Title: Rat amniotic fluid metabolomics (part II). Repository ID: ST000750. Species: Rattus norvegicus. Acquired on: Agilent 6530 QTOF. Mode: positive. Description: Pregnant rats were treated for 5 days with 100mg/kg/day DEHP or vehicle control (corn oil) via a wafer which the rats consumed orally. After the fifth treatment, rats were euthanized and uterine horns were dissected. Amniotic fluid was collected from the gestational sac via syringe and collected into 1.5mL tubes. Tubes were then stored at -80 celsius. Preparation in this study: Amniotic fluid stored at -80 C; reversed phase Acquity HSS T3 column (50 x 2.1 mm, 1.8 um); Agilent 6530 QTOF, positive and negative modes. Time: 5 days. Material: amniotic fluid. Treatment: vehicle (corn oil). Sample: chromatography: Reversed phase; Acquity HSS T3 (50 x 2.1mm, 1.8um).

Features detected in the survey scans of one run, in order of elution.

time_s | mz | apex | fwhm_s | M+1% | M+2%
1364 | 294.672 | 2.1e3 | 3 | - | -
1364 | 666.637 | 4.7e3 | 4 | 53 | -
1364 | 319.680 | 3.7e3 | 3 | - | -
1364 | 305.016 | 2.6e3 | 10 | - | -
1364 | 389.241 | 1.9e3 | 3 | - | -
1365 | 485.358 | 1.1e4 | 4 | 35 | -
1365 | 278.178 | 4.6e3 | 2 | - | -
1365 | 146.957 | 2.7e3 | 33 | - | -
1365 | 482.816 | 2.7e3 | 3 | - | -
1365 | 374.726 | 2.6e3 | 3 | - | -
1365 | 417.318 | 2.4e3 | 4 | - | -
1365 | 112.988 | 2.3e3 | 5 | - | -
1365 | 487.348 | 2.0e3 | 4 | - | -
1365 | 765.534 | 8.3e3 | 3 | 46 | -
1365 | 504.331 | 4.3e3 | 5 | 52 | -
1365 | 227.144 | 2.9e3 | 7 | - | -
1365 | 431.272 | 2.8e3 | 9 | - | -
1365 | 526.343 | 2.7e3 | 3 | - | -
1365 | 603.439 | 2.5e3 | 3 | - | -
1365 | 391.336 | 2.4e3 | 2 | - | -
1365 | 215.144 | 2.2e3 | 3 | - | -
1366 | 416.276 | 7.2e3 | 3 | 46 | -
1366 | 394.263 | 6.4e3 | 2 | 36 | -
1366 | 186.119 | 6.1e3 | 6 | 28 | -
1366 | 460.303 | 6.1e3 | 3 | 54 | -
1366 | 809.561 | 5.3e3 | 3 | - | -
1366 | 367.278 | 3.9e3 | 4 | - | -
1366 | 447.264 | 3.5e3 | 4 | - | -
1366 | 359.261 | 3.4e3 | 4 | 52 | -
1366 | 607.377 | 3.4e3 | 2 | - | -
1366 | 519.332 | 3.3e3 | 2 | 43 | -
1366 | 496.417 | 2.7e3 | 2 | - | -
1366 | 372.250 | 2.6e3 | 2 | - | -
1366 | 695.428 | 2.1e3 | 2 | - | -
1366 | 92.474 | 1.9e3 | 7 | - | -
1366 | 359.760 | 1.9e3 | 4 | - | -
1366 | 214.141 | 5.9e3 | 7 | - | -
1366 | 182.977 | 4.8e3 | 10 | - | -
1366 | 188.918 | 4.4e3 | 7 | - | -
1366 | 169.990 | 3.4e3 | 4 | - | -
1366 | 518.347 | 2.0e3 | 10 | - | -
1367 | 331.266 | 6.0e3 | 3 | - | -
1367 | 127.972 | 5.0e3 | 3 | - | -
1367 | 214.918 | 4.9e3 | 6 | - | -
1367 | 424.293 | 2.8e3 | 3 | - | -
1367 | 496.335 | 2.6e3 | 5 | - | -
1367 | 466.332 | 6.4e3 | 3 | 44 | -
1367 | 252.642 | 5.7e3 | 3 | 53 | -
1367 | 253.149 | 2.5e3 | 5 | - | -
1367 | 509.346 | 2.4e3 | 12 | - | -
1367 | 488.318 | 2.3e3 | 3 | - | -
1367 | 452.304 | 2.0e3 | 5 | - | -
1368 | 334.309 | 9.7e3 | 6 | - | -
1368 | 439.319 | 7.2e3 | 3 | 33 | -
1368 | 312.326 | 5.7e3 | 3 | - | -
1368 | 479.352 | 4.0e3 | 3 | - | -
1368 | 234.153 | 2.9e3 | 5 | - | -
1368 | 64.016 | 2.7e3 | 6 | - | -
1368 | 347.255 | 2.6e3 | 2 | - | -
1368 | 648.631 | 2.4e3 | 3 | - | -
1368 | 174.633 | 1.9e3 | 6 | - | -
1368 | 385.238 | 8.8e3 | 4 | - | -
1368 | 386.247 | 2.5e3 | 5 | - | -
1369 | 405.299 | 1.1e4 | 2 | - | -
1369 | 407.325 | 4.5e3 | 4 | - | -
1369 | 883.760 | 2.2e3 | 9 | - | -
1369 | 503.371 | 6.1e3 | 4 | - | -
1369 | 687.321 | 5.4e3 | 3 | 46 | -
1369 | 321.246 | 4.1e3 | 5 | - | -
1369 | 749.534 | 2.4e3 | 4 | - | -
1370 | 399.217 | 1.0e4 | 3 | 23 | -
1370 | 345.211 | 1.0e4 | 6 | 21 | -
1370 | 379.276 | 7.3e3 | 3 | - | -
1370 | 387.257 | 6.3e3 | 5 | 32 | -
1370 | 561.409 | 6.0e3 | 4 | 39 | -
1370 | 302.219 | 5.7e3 | 3 | - | -
1370 | 352.261 | 5.7e3 | 5 | - | -
1370 | 299.189 | 5.4e3 | 4 | - | -
1370 | 703.536 | 5.3e3 | 4 | 44 | -
1370 | 591.395 | 4.9e3 | 5 | - | -
1370 | 601.447 | 4.2e3 | 3 | 44 | -
1370 | 851.632 | 4.2e3 | 3 | 54 | -
1370 | 383.219 | 4.1e3 | 4 | - | -
1370 | 425.216 | 3.6e3 | 3 | - | -
1370 | 320.243 | 2.8e3 | 5 | - | -
1370 | 495.355 | 2.5e3 | 8 | - | -
1370 | 468.342 | 2.3e3 | 3 | - | -
1370 | 807.670 | 2.3e3 | 2 | - | -
1370 | 392.197 | 2.2e3 | 4 | - | -
1370 | 276.220 | 2.2e3 | 3 | - | -
1370 | 725.521 | 2.1e3 | 5 | - | -
1370 | 412.157 | 2.0e3 | 4 | - | -
1370 | 491.370 | 1.2e4 | 3 | - | -
1370 | 393.222 | 1.1e4 | 5 | 28 | -
1370 | 189.128 | 8.9e3 | 5 | 26 | -
1370 | 732.480 | 8.8e3 | 3 | - | -
1370 | 352.196 | 8.5e3 | 5 | - | -
1370 | 355.207 | 7.7e3 | 4 | - | -
1370 | 523.371 | 6.5e3 | 3 | - | -
1370 | 522.382 | 5.5e3 | 3 | - | -
1370 | 757.544 | 4.5e3 | 4 | - | -
1370 | 242.210 | 4.2e3 | 2 | - | -
1370 | 357.185 | 4.0e3 | 3 | - | -
1370 | 148.101 | 3.7e3 | 5 | - | -
1370 | 416.223 | 3.7e3 | 3 | - | -
1370 | 700.458 | 3.5e3 | 3 | - | -
1370 | 538.381 | 3.1e3 | 3 | - | -
1370 | 371.237 | 3.0e3 | 5 | - | -
1370 | 406.182 | 3.0e3 | 4 | - | -
1370 | 457.331 | 2.9e3 | 3 | - | -
1370 | 374.725 | 2.8e3 | 5 | - | -
1370 | 532.378 | 2.7e3 | 4 | - | -
1370 | 358.186 | 2.7e3 | 3 | - | -
1370 | 705.510 | 2.7e3 | 4 | - | -
1370 | 236.160 | 2.6e3 | 3 | - | -
1370 | 943.774 | 2.5e3 | 4 | 69 | -
1370 | 627.440 | 2.3e3 | 4 | - | -
1370 | 541.384 | 2.2e3 | 7 | - | -
1370 | 616.423 | 2.1e3 | 4 | - | -
1370 | 570.409 | 2.0e3 | 2 | - | -
1370 | 516.386 | 2.0e3 | 6 | - | -
1370 | 472.363 | 2.0e3 | 4 | - | -
1371 | 222.181 | 1.1e4 | 4 | - | -
1371 | 387.184 | 8.0e3 | 4 | - | -
1371 | 625.443 | 8.0e3 | 3 | - | -
1371 | 244.191 | 7.7e3 | 3 | - | -
1371 | 220.167 | 7.7e3 | 3 | - | -
1371 | 678.472 | 6.9e3 | 4 | 50 | -
1371 | 424.284 | 6.0e3 | 3 | - | -
1371 | 626.450 | 5.4e3 | 3 | - | -
1371 | 578.479 | 5.2e3 | 3 | - | -
1371 | 647.452 | 5.0e3 | 3 | 47 | -
1371 | 294.170 | 4.9e3 | 3 | - | -
1371 | 919.639 | 4.3e3 | 3 | 66 | -
1371 | 315.708 | 3.7e3 | 3 | 44 | -
1371 | 425.155 | 3.5e3 | 5 | - | -
1371 | 493.353 | 3.0e3 | 10 | - | -
1371 | 510.388 | 3.0e3 | 3 | - | -
1371 | 313.237 | 2.6e3 | 4 | - | -
1371 | 661.483 | 2.6e3 | 3 | - | -
1371 | 328.227 | 2.5e3 | 3 | - | -
1371 | 368.249 | 2.3e3 | 3 | - | -
1371 | 338.339 | 2.3e3 | 10 | - | -
1371 | 513.354 | 2.1e3 | 9 | - | -
1371 | 560.411 | 2.1e3 | 4 | - | -
1371 | 473.346 | 2.0e3 | 4 | - | -
1371 | 384.205 | 2.0e3 | 3 | - | -
1371 | 185.109 | 1.0e4 | 12 | - | -
1371 | 266.174 | 9.7e3 | 4 | 31 | -
1371 | 307.270 | 6.9e3 | 4 | - | -
1371 | 529.345 | 5.3e3 | 3 | 56 | -
1371 | 455.321 | 3.8e3 | 4 | 34 | -
1371 | 617.452 | 3.0e3 | 7 | 43 | -
1371 | 517.381 | 2.8e3 | 4 | - | -
1371 | 531.362 | 1.9e3 | 10 | - | -
1372 | 197.591 | 3.8e3 | 5 | - | -
1372 | 267.267 | 5.6e3 | 32 | - | -
1372 | 880.742 | 2.4e3 | 25 | - | -
1372 | 305.021 | 2.3e3 | 9 | - | -
1373 | 533.354 | 3.3e3 | 5 | - | -
1373 | 173.109 | 3.1e3 | 5 | - | -
1373 | 555.366 | 2.7e3 | 3 | - | -
1373 | 414.442 | 5.5e3 | 3 | - | -
1373 | 127.981 | 5.2e3 | 13 | - | -
1373 | 703.679 | 5.0e3 | 2 | 50 | -
1373 | 74.096 | 4.6e3 | 4 | - | -
1373 | 193.627 | 2.4e3 | 10 | - | -
1374 | 539.392 | 7.9e3 | 5 | 37 | -
1374 | 423.298 | 7.2e3 | 3 | - | -
1374 | 445.298 | 6.3e3 | 4 | - | -
1374 | 297.277 | 3.7e3 | 5 | - | -
1374 | 467.813 | 2.8e3 | 2 | - | -
1374 | 308.200 | 2.3e3 | 4 | - | -
1374 | 779.551 | 9.5e3 | 3 | 45 | -
1374 | 577.445 | 6.3e3 | 3 | 46 | -
1374 | 823.575 | 6.2e3 | 3 | 44 | -
1374 | 401.267 | 5.0e3 | 3 | - | -
1374 | 507.364 | 3.9e3 | 5 | 38 | -
1374 | 657.453 | 3.1e3 | 5 | - | -
1374 | 867.604 | 3.0e3 | 3 | - | -
1374 | 701.484 | 3.0e3 | 3 | - | -
1374 | 376.248 | 2.5e3 | 2 | - | -
1374 | 569.396 | 2.1e3 | 5 | - | -
1374 | 342.192 | 2.1e3 | 3 | - | -
1374 | 491.361 | 2.1e3 | 3 | - | -
1375 | 181.622 | 1.0e4 | 3 | 26 | -
1375 | 630.511 | 6.3e3 | 3 | - | -
1375 | 57.070 | 5.8e3 | 4 | - | -
1375 | 378.209 | 5.5e3 | 3 | - | -
1375 | 161.110 | 5.0e3 | 3 | - | -
1375 | 283.265 | 4.7e3 | 3 | - | -
1375 | 71.086 | 4.1e3 | 4 | - | -
1375 | 451.166 | 3.6e3 | 5 | - | -
1375 | 643.430 | 3.2e3 | 4 | - | -
1375 | 210.598 | 3.0e3 | 4 | - | -
1375 | 650.483 | 2.9e3 | 2 | - | -
1375 | 642.505 | 2.7e3 | 2 | - | -
1375 | 619.611 | 2.4e3 | 2 | - | -
1375 | 613.427 | 2.3e3 | 3 | - | -
1375 | 455.334 | 2.3e3 | 6 | - | -
